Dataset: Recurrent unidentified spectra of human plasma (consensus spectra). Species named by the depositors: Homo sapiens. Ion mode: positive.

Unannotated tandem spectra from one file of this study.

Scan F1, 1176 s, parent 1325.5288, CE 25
72.081 = 40%
120.081 = 100%
230.077 = 46%
240.135 = 43%
244.093 = 58%
344.121 = 37%
354.178 = 28%
373.136 = 45%
382.173 = 97%
497.200 = 53%

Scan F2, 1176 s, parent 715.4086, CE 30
715.408 = 100%

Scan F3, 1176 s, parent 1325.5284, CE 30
72.082 = 68%
120.082 = 100%
214.119 = 22%
230.078 = 46%
240.135 = 57%
244.094 = 32%
268.130 = 28%
337.151 = 31%
382.173 = 49%
497.200 = 30%

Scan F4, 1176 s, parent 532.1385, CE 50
70.065 = 12%
172.028 = 6%
195.092 = 16%
221.107 = 70%
222.111 = 6%
264.149 = 100%
265.153 = 12%
277.038 = 8%
308.139 = 4%
312.116 = 22%

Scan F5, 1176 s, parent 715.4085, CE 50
70.062 = 1%
84.077 = 1%
86.093 = 1%
110.068 = 1%
120.078 = 1%
595.329 = 1%
715.408 = 100%

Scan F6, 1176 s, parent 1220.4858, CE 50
70.030 = 28%
72.081 = 100%
84.045 = 23%
87.056 = 15%
88.040 = 13%
120.081 = 23%
129.103 = 10%
169.061 = 10%
185.056 = 8%
240.135 = 10%

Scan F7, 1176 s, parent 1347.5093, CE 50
238.081 = 35%
245.090 = 27%
262.117 = 23%
266.076 = 32%
328.127 = 22%
346.153 = 39%
367.123 = 52%
376.160 = 45%
404.155 = 25%
447.197 = 100%

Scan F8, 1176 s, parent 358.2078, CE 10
59.048 = 10%
89.058 = 13%
103.074 = 21%
133.085 = 11%
195.110 = 9%
210.115 = 12%
217.123 = 12%
232.128 = 12%
239.136 = 9%
358.207 = 100%

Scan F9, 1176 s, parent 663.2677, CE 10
106.050 = 28%
120.081 = 47%
253.118 = 100%
254.122 = 10%
610.746 = 81%
611.247 = 50%
611.749 = 11%
654.262 = 19%
654.760 = 17%
663.267 = 69%

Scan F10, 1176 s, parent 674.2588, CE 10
106.050 = 7%
120.081 = 23%
253.118 = 55%
254.122 = 5%
621.737 = 24%
622.238 = 13%
665.254 = 9%
665.750 = 9%
666.247 = 5%
674.256 = 100%

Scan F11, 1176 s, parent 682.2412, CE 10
682.241 = 100%

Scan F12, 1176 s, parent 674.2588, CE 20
106.050 = 12%
120.081 = 100%
121.084 = 5%
253.118 = 36%
254.122 = 3%
674.251 = 5%

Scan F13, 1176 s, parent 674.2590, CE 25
72.081 = 4%
106.050 = 10%
120.081 = 100%
121.084 = 6%
235.108 = 3%
253.118 = 22%

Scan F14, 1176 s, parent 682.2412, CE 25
120.081 = 13%
434.145 = 6%
615.722 = 9%
629.719 = 12%
630.220 = 6%
638.725 = 10%
639.227 = 6%
673.236 = 10%
673.732 = 12%
682.241 = 100%

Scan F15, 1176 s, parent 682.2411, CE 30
72.081 = 13%
120.081 = 100%
434.145 = 18%
482.651 = 23%
542.188 = 18%
556.185 = 13%
615.722 = 21%
616.223 = 13%
638.725 = 20%
682.241 = 41%

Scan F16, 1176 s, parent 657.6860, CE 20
72.078 = 100%
120.078 = 39%
159.110 = 45%
187.105 = 92%
316.164 = 42%
334.174 = 25%
595.652 = 29%
595.986 = 25%
651.682 = 19%
657.685 = 62%

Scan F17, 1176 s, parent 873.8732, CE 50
70.066 = 60%
72.081 = 45%
84.045 = 89%
84.081 = 100%
86.097 = 43%
101.071 = 36%
102.055 = 28%
112.087 = 23%
120.081 = 47%
129.103 = 76%

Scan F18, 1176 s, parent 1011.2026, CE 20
86.097 = 37%
132.102 = 61%
243.134 = 100%
261.145 = 41%
372.177 = 37%
390.188 = 47%
989.689 = 44%
989.855 = 49%
990.023 = 56%
1011.205 = 64%

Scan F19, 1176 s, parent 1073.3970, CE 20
173.129 = 41%
201.124 = 100%
272.161 = 50%
558.336 = 26%
1028.371 = 15%
1028.538 = 23%
1028.704 = 33%
1028.871 = 29%
1029.038 = 20%
1029.205 = 14%

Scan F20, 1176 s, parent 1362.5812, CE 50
84.045 = 24%
102.056 = 18%
120.082 = 59%
141.067 = 18%
159.077 = 18%
169.062 = 53%
187.072 = 41%
238.083 = 100%
267.110 = 25%
295.104 = 34%

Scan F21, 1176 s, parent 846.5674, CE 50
70.065 = 19%
84.081 = 9%
110.071 = 14%
120.081 = 9%
492.352 = 14%
493.334 = 10%
602.389 = 9%
718.520 = 64%
719.519 = 13%
846.567 = 100%

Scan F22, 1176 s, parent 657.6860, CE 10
187.106 = 3%
651.685 = 2%
652.017 = 1%
657.685 = 100%

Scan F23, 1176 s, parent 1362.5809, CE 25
120.081 = 26%
187.072 = 63%
244.093 = 28%
289.151 = 37%
295.104 = 44%
313.114 = 26%
359.120 = 54%
442.157 = 100%
596.195 = 25%
614.205 = 41%

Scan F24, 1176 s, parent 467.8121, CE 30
60.045 = 17%
72.081 = 58%
84.045 = 22%
87.056 = 6%
106.050 = 28%
120.081 = 100%
121.084 = 7%
160.133 = 81%
161.137 = 7%
305.047 = 7%

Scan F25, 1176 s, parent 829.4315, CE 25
72.081 = 40%
110.071 = 100%
129.102 = 31%
402.214 = 30%
763.646 = 34%
763.897 = 30%
764.147 = 23%
788.414 = 30%
788.664 = 30%
829.433 = 64%

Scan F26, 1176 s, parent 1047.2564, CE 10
186.071 = 4%
204.082 = 54%
205.085 = 7%
217.077 = 6%
218.109 = 7%
346.168 = 2%
373.205 = 2%
411.293 = 4%
417.206 = 3%
1047.256 = 100%

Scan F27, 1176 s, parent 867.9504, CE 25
72.081 = 33%
110.071 = 100%
127.087 = 18%
237.135 = 20%
402.214 = 33%
802.165 = 27%
802.414 = 29%
826.932 = 26%
827.182 = 26%
867.951 = 50%

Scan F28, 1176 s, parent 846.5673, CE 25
70.065 = 3%
72.081 = 2%
84.081 = 1%
86.096 = 3%
110.071 = 3%
120.081 = 3%
129.102 = 3%
135.003 = 2%
184.073 = 4%
846.567 = 100%

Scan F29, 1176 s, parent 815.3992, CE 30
70.063 = 43%
86.095 = 100%
155.080 = 25%
367.233 = 16%
379.676 = 14%
415.194 = 18%
450.713 = 13%
456.714 = 12%
541.251 = 19%
541.752 = 11%

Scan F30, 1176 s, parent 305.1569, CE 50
55.054 = 9%
56.965 = 27%
57.070 = 9%
69.070 = 10%
84.960 = 21%
85.029 = 100%
86.032 = 48%
87.033 = 34%
95.086 = 8%
305.157 = 27%

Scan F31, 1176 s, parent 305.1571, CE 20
304.138 = 1%
305.157 = 100%

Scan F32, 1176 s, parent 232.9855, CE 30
93.070 = 3%
120.081 = 5%
121.101 = 3%
125.936 = 17%
153.029 = 100%
154.032 = 5%
154.086 = 19%
172.097 = 6%
187.997 = 4%
232.986 = 9%

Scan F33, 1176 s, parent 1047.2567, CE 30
84.039 = 38%
101.066 = 42%
189.083 = 63%
200.099 = 84%
201.083 = 72%
217.078 = 100%
218.109 = 53%
240.094 = 31%
288.115 = 36%
328.158 = 31%

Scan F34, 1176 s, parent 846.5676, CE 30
70.065 = 9%
72.081 = 2%
84.044 = 2%
84.081 = 2%
86.096 = 7%
110.071 = 7%
120.081 = 3%
129.102 = 3%
184.073 = 5%
846.567 = 100%

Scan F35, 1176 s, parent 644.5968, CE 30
84.081 = 10%
86.097 = 100%
102.055 = 8%
120.081 = 14%
129.102 = 32%
147.077 = 10%
187.108 = 23%
215.139 = 31%
243.134 = 18%
617.340 = 7%

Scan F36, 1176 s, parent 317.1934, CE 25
155.070 = 4%
230.973 = 2%
247.064 = 2%
248.901 = 3%
248.984 = 3%
265.075 = 1%
266.911 = 2%
275.059 = 2%
293.070 = 2%
317.193 = 100%

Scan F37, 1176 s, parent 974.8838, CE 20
70.066 = 18%
86.097 = 11%
129.103 = 23%
203.103 = 20%
229.155 = 100%
962.286 = 15%
962.485 = 20%
962.686 = 23%
962.886 = 14%
974.892 = 66%

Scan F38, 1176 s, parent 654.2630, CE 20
72.081 = 15%
106.050 = 14%
120.081 = 100%
235.108 = 14%
240.134 = 14%
253.118 = 16%
268.129 = 9%
382.173 = 13%
439.197 = 10%
497.199 = 10%

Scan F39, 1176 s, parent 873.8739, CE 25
379.202 = 33%
379.703 = 11%
443.723 = 6%
614.205 = 5%
835.430 = 6%
870.471 = 10%
870.671 = 15%
870.872 = 18%
871.069 = 12%
873.874 = 100%

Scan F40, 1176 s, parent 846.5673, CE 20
70.065 = 2%
72.081 = 1%
80.948 = 2%
86.096 = 1%
110.071 = 1%
120.080 = 1%
129.102 = 1%
135.003 = 1%
184.073 = 2%
846.567 = 100%

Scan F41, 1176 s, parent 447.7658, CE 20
89.058 = 100%
133.084 = 89%
144.075 = 42%
166.089 = 61%
177.111 = 33%
188.102 = 91%
210.115 = 67%
232.128 = 53%
254.141 = 28%
439.252 = 57%

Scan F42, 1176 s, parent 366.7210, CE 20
59.048 = 62%
89.058 = 74%
103.074 = 100%
133.085 = 47%
144.076 = 35%
151.084 = 34%
166.089 = 39%
173.097 = 39%
188.102 = 37%
195.110 = 35%

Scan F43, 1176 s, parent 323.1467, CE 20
62.982 = 11%
123.042 = 6%
148.076 = 5%
209.078 = 16%
223.094 = 3%
265.141 = 8%
277.096 = 15%
278.175 = 4%
282.221 = 4%
323.146 = 100%

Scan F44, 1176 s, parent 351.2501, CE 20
245.983 = 14%
262.990 = 27%
263.993 = 29%
268.999 = 17%
270.034 = 14%
286.006 = 13%
287.009 = 30%
288.044 = 18%
342.245 = 21%
351.250 = 100%

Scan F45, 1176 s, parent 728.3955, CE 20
86.097 = 7%
379.201 = 9%
656.602 = 7%
657.101 = 6%
674.359 = 12%
725.561 = 9%
725.727 = 13%
725.893 = 9%
726.228 = 7%
728.398 = 100%

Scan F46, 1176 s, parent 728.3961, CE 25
120.081 = 14%
379.201 = 21%
656.851 = 16%
674.609 = 14%
725.560 = 22%
725.727 = 36%
725.893 = 42%
726.060 = 25%
726.226 = 21%
728.397 = 100%

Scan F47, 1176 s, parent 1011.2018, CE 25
72.081 = 50%
86.097 = 62%
102.055 = 26%
129.103 = 50%
132.102 = 73%
241.082 = 21%
243.134 = 100%
259.093 = 30%
261.145 = 24%
372.177 = 25%

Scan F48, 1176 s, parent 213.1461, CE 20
84.960 = 36%
89.060 = 22%
131.930 = 18%
143.997 = 19%
149.940 = 73%
166.988 = 38%
167.972 = 17%
172.977 = 18%
173.001 = 38%
213.146 = 100%

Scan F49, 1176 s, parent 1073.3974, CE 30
70.065 = 55%
86.097 = 13%
136.076 = 15%
173.129 = 91%
201.124 = 100%
233.129 = 46%
261.124 = 28%
272.161 = 18%
332.161 = 21%
558.336 = 25%

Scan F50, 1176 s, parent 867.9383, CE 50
70.065 = 100%
84.044 = 44%
84.081 = 57%
86.096 = 49%
120.081 = 27%
129.102 = 54%
136.076 = 30%
173.128 = 63%
232.985 = 39%
233.128 = 24%

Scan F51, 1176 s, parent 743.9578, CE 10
736.093 = 3%
737.958 = 4%
738.097 = 3%
741.813 = 8%
741.958 = 3%
742.100 = 15%
742.243 = 13%
743.959 = 100%

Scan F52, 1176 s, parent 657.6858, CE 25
72.080 = 100%
86.095 = 9%
120.080 = 58%
159.112 = 35%
187.107 = 40%
233.164 = 16%
235.107 = 6%
261.159 = 8%
316.165 = 28%
334.175 = 12%

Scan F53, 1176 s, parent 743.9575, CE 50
56.050 = 23%
70.065 = 31%
72.081 = 19%
84.045 = 100%
84.081 = 42%
86.097 = 28%
101.071 = 18%
102.055 = 25%
120.081 = 38%
129.102 = 28%

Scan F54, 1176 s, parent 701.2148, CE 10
691.706 = 2%
692.207 = 1%
701.213 = 100%

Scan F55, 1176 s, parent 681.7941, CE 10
118.086 = 40%
175.107 = 48%
232.129 = 20%
256.092 = 16%
289.150 = 100%
418.193 = 56%
442.156 = 47%
489.230 = 54%
672.789 = 27%
681.794 = 83%

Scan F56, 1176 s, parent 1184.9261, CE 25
70.066 = 38%
84.045 = 29%
86.097 = 24%
101.071 = 34%
183.150 = 52%
211.145 = 58%
217.082 = 33%
340.187 = 48%
445.230 = 100%
446.233 = 23%

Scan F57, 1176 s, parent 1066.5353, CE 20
70.065 = 18%
86.097 = 17%
101.071 = 21%
183.149 = 23%
211.144 = 32%
217.082 = 26%
340.187 = 44%
445.229 = 100%
446.233 = 22%
516.267 = 22%

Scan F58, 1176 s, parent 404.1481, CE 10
382.054 = 1%
404.149 = 100%

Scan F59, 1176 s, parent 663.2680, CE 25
72.081 = 6%
106.050 = 10%
120.081 = 100%
121.084 = 6%
235.107 = 4%
240.134 = 3%
253.118 = 20%
382.173 = 3%

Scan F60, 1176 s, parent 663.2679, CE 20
72.081 = 4%
106.050 = 12%
120.081 = 100%
121.084 = 6%
235.107 = 3%
253.118 = 31%
254.122 = 3%
382.173 = 3%

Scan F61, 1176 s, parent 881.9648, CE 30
86.095 = 100%
102.054 = 34%
129.101 = 71%
143.117 = 90%
171.112 = 78%
215.102 = 29%
232.128 = 36%
241.081 = 31%
259.091 = 55%
300.154 = 31%

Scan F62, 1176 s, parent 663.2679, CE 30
72.080 = 8%
106.050 = 7%
120.080 = 100%
121.084 = 6%
235.107 = 4%
240.134 = 3%
253.118 = 12%

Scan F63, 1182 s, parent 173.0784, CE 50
56.964 = 32%
71.929 = 100%
72.937 = 73%
89.940 = 25%
90.903 = 56%
90.948 = 52%
97.007 = 27%
99.003 = 22%
107.950 = 28%
125.961 = 45%

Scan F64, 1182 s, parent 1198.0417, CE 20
136.076 = 12%
187.144 = 16%
215.139 = 38%
251.102 = 9%
281.149 = 17%
344.181 = 100%
345.185 = 14%
429.270 = 11%
457.265 = 30%
471.183 = 27%

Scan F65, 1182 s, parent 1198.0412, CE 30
70.064 = 31%
120.080 = 24%
136.075 = 41%
187.143 = 88%
215.138 = 100%
223.107 = 23%
343.142 = 25%
344.181 = 87%
385.134 = 53%
471.182 = 70%

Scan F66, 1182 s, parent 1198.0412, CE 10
215.138 = 4%
281.148 = 7%
344.180 = 24%
345.184 = 3%
368.181 = 6%
429.270 = 6%
457.264 = 100%
458.268 = 20%
1013.420 = 3%

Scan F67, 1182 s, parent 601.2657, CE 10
301.155 = 4%
601.265 = 100%

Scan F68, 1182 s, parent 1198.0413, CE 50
70.065 = 100%
86.096 = 14%
120.080 = 30%
136.075 = 18%
155.081 = 11%
167.081 = 9%
187.144 = 54%
212.102 = 22%
213.087 = 13%
215.139 = 15%

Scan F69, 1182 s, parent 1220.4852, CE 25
72.081 = 39%
120.081 = 46%
230.077 = 46%
240.134 = 50%
244.093 = 48%
344.120 = 36%
354.177 = 30%
373.135 = 36%
382.172 = 100%
497.199 = 60%

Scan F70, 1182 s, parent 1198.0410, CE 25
136.075 = 24%
187.144 = 41%
215.139 = 66%
223.107 = 13%
281.149 = 17%
344.181 = 100%
345.185 = 13%
385.135 = 22%
457.265 = 12%
471.183 = 49%

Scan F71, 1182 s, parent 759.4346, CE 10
184.070 = 1%
759.434 = 100%

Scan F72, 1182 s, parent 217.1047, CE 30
91.054 = 4%
96.961 = 12%
114.971 = 26%
119.086 = 5%
132.982 = 5%
133.101 = 5%
135.945 = 4%
154.086 = 7%
176.972 = 18%
217.105 = 100%

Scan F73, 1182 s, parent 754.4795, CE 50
59.046 = 100%
73.025 = 3%
73.061 = 5%
87.041 = 14%
89.056 = 57%
103.072 = 38%
133.083 = 5%

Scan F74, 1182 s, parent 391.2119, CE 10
149.022 = 1%
279.158 = 1%
350.892 = 3%
355.189 = 1%
368.902 = 1%
373.200 = 1%
381.726 = 2%
391.211 = 100%

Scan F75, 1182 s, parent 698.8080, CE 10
147.077 = 8%
409.139 = 22%
421.187 = 11%
520.171 = 10%
538.181 = 100%
539.184 = 17%
550.229 = 49%
551.233 = 12%
637.249 = 11%
698.807 = 42%

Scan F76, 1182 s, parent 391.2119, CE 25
89.058 = 1%
90.975 = 1%
130.063 = 1%
149.022 = 2%
323.079 = 1%
391.212 = 100%

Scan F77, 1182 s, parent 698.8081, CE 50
70.066 = 100%
84.045 = 52%
86.097 = 59%
115.051 = 54%
120.081 = 88%
132.081 = 60%
183.150 = 75%
187.087 = 62%
211.144 = 52%
246.124 = 72%

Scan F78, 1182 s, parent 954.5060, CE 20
86.092 = 37%
101.067 = 38%
128.078 = 26%
129.062 = 26%
136.072 = 60%
146.088 = 100%
240.094 = 24%
257.121 = 84%
274.147 = 54%
370.206 = 24%

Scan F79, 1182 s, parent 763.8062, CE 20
84.041 = 24%
86.093 = 100%
101.068 = 56%
120.078 = 63%
136.073 = 86%
146.089 = 62%
147.073 = 23%
257.122 = 41%
730.893 = 31%
731.142 = 27%

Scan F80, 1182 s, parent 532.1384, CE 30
264.149 = 23%
312.116 = 100%
313.120 = 13%
355.142 = 6%
356.081 = 5%
356.106 = 14%
356.144 = 3%
374.091 = 15%
392.101 = 5%

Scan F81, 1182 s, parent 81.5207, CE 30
53.039 = 3%
54.034 = 9%
56.965 = 100%
79.054 = 3%

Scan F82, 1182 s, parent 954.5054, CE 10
146.088 = 33%
147.072 = 7%
257.121 = 5%
274.147 = 18%
275.131 = 5%
387.232 = 5%
950.751 = 13%
951.004 = 11%
951.257 = 9%
954.509 = 100%

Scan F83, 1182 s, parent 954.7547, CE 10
146.093 = 14%
147.077 = 21%
257.125 = 6%
274.151 = 6%
275.135 = 16%
950.504 = 12%
950.750 = 11%
951.001 = 8%
951.256 = 5%
954.756 = 100%

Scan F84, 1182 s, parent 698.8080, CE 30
120.081 = 30%
130.050 = 21%
147.077 = 41%
187.087 = 23%
211.144 = 26%
246.124 = 57%
274.119 = 100%
277.119 = 22%
294.112 = 26%
374.102 = 23%

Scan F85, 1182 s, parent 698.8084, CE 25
120.081 = 15%
147.077 = 42%
246.124 = 42%
274.119 = 100%
277.119 = 25%
294.112 = 27%
374.102 = 24%
409.139 = 19%
421.187 = 25%
520.171 = 14%

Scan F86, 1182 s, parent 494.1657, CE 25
185.098 = 5%
203.070 = 100%
204.074 = 9%
221.081 = 5%
363.790 = 7%
381.800 = 10%
408.788 = 4%
426.798 = 7%
429.768 = 6%
489.806 = 4%

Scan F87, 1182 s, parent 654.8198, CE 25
70.065 = 19%
86.097 = 100%
106.050 = 22%
110.072 = 15%
120.081 = 33%
129.102 = 15%
143.118 = 24%
145.061 = 23%
163.072 = 38%
171.113 = 32%

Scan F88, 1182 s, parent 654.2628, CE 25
60.045 = 10%
72.081 = 18%
106.050 = 4%
120.081 = 100%
121.084 = 6%
235.108 = 12%
240.134 = 10%
253.118 = 4%
382.173 = 6%
497.199 = 5%

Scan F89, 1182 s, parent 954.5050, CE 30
84.040 = 55%
86.092 = 100%
101.067 = 65%
120.077 = 93%
128.078 = 25%
129.062 = 38%
136.072 = 82%
146.088 = 45%
240.094 = 42%
257.121 = 52%

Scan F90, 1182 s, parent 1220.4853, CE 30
72.081 = 100%
120.081 = 67%
214.119 = 31%
230.077 = 59%
240.135 = 77%
244.093 = 41%
268.129 = 38%
337.151 = 41%
382.172 = 62%
497.199 = 35%

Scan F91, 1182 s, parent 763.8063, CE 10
146.089 = 31%
147.073 = 11%
274.148 = 11%
760.401 = 31%
760.601 = 66%
760.802 = 81%
761.002 = 57%
761.203 = 36%
761.406 = 18%
763.806 = 100%

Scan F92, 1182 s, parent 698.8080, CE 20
147.077 = 52%
246.124 = 30%
274.119 = 100%
277.118 = 30%
294.112 = 28%
409.139 = 32%
421.187 = 42%
520.171 = 37%
538.181 = 52%
550.230 = 38%

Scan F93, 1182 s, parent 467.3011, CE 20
89.060 = 18%
133.086 = 18%
177.112 = 10%
184.073 = 100%
185.077 = 4%
343.165 = 15%
344.172 = 19%

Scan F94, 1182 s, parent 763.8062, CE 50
84.041 = 83%
84.077 = 80%
86.093 = 100%
101.068 = 31%
110.068 = 99%
120.078 = 96%
129.063 = 20%
129.099 = 41%
136.072 = 43%
324.128 = 16%

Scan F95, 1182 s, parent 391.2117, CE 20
90.975 = 1%
130.064 = 1%
149.022 = 2%
167.033 = 1%
300.914 = 1%
350.891 = 1%
373.200 = 1%
373.233 = 1%
391.212 = 100%

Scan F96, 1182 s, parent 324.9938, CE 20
196.990 = 28%
204.011 = 76%
220.006 = 100%
221.009 = 9%
222.021 = 81%
223.024 = 8%
238.016 = 6%
242.941 = 7%
283.967 = 47%
284.295 = 27%

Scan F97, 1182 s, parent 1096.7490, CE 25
173.128 = 22%
201.123 = 52%
272.161 = 21%
357.722 = 100%
358.224 = 36%
659.720 = 9%
660.054 = 10%
1051.889 = 10%
1052.056 = 12%
1052.223 = 11%

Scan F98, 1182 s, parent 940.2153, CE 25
70.065 = 13%
173.129 = 54%
201.124 = 100%
272.161 = 31%
357.722 = 80%
358.224 = 30%
901.763 = 19%
901.907 = 27%
902.049 = 24%
902.193 = 19%

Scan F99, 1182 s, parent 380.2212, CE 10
89.058 = 10%
103.074 = 15%
133.085 = 10%
147.100 = 8%
210.115 = 9%
217.123 = 10%
232.128 = 11%
239.136 = 10%
254.141 = 8%
380.221 = 100%

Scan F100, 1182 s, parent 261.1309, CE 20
237.908 = 1%
261.131 = 100%

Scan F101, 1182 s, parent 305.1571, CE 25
253.880 = 1%
305.157 = 100%

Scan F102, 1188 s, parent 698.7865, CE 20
60.044 = 17%
72.081 = 6%
120.081 = 78%
159.076 = 5%
177.087 = 100%
207.113 = 5%
235.108 = 16%
240.134 = 6%
324.155 = 16%
382.172 = 7%

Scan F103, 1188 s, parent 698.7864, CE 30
60.044 = 24%
72.081 = 16%
120.081 = 100%
121.084 = 6%
159.076 = 6%
177.087 = 51%
207.113 = 8%
235.108 = 11%
240.134 = 7%
382.172 = 6%

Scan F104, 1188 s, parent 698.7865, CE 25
60.044 = 23%
72.081 = 12%
120.081 = 100%
159.076 = 7%
177.087 = 78%
207.113 = 8%
235.108 = 15%
240.134 = 7%
324.155 = 8%
382.172 = 6%

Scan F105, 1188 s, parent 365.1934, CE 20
220.005 = 1%
222.021 = 1%
283.967 = 1%
307.085 = 1%
335.182 = 1%
365.193 = 100%

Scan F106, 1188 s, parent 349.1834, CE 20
153.127 = 4%
162.022 = 3%
246.152 = 1%
262.990 = 2%
281.000 = 2%
286.006 = 1%
304.016 = 1%
332.152 = 1%
349.183 = 100%

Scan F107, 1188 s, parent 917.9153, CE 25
70.065 = 36%
86.096 = 16%
129.102 = 16%
173.128 = 91%
201.123 = 100%
202.126 = 10%
233.128 = 32%
261.123 = 19%
272.160 = 25%
332.160 = 13%

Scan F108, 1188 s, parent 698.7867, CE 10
60.044 = 6%
120.080 = 18%
177.087 = 100%
178.090 = 4%
235.107 = 8%
324.155 = 33%
325.158 = 4%
382.172 = 5%
654.262 = 4%

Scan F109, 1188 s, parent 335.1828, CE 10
149.023 = 1%
301.118 = 1%
335.182 = 100%

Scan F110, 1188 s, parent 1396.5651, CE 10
373.135 = 8%
528.245 = 16%
611.243 = 6%
657.288 = 100%
658.291 = 16%
740.284 = 21%
786.331 = 18%
869.327 = 28%
870.330 = 5%
926.347 = 5%

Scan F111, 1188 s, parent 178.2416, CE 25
68.049 = 5%
95.060 = 30%
110.071 = 6%
114.971 = 5%
120.056 = 5%
137.082 = 100%
161.082 = 4%

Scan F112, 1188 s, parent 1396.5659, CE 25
72.081 = 33%
120.081 = 100%
230.078 = 34%
240.135 = 31%
244.093 = 44%
334.140 = 22%
344.121 = 26%
373.136 = 33%
382.173 = 66%
497.200 = 41%

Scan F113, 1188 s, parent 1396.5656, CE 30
72.082 = 56%
120.082 = 100%
214.120 = 17%
230.078 = 33%
240.135 = 40%
244.094 = 25%
268.130 = 19%
337.151 = 22%
382.173 = 38%
497.200 = 25%

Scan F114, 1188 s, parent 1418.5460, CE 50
238.081 = 32%
245.090 = 26%
262.117 = 24%
266.076 = 24%
346.153 = 53%
367.123 = 46%
376.160 = 44%
392.159 = 35%
404.155 = 25%
447.197 = 100%

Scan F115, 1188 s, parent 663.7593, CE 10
106.050 = 54%
120.081 = 48%
253.118 = 100%
254.122 = 9%
268.129 = 9%
457.208 = 8%
611.239 = 15%
611.739 = 7%
654.755 = 6%
663.760 = 14%

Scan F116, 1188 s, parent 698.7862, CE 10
177.087 = 100%
178.090 = 5%
324.155 = 34%
325.159 = 5%
610.746 = 5%
654.262 = 23%
654.764 = 14%
689.781 = 7%
690.279 = 7%
698.786 = 32%

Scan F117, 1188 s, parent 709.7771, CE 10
177.087 = 69%
324.155 = 35%
325.159 = 4%
621.738 = 5%
665.253 = 14%
665.755 = 8%
700.772 = 8%
701.268 = 10%
701.767 = 4%
709.776 = 100%

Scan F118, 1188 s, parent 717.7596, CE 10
717.759 = 100%
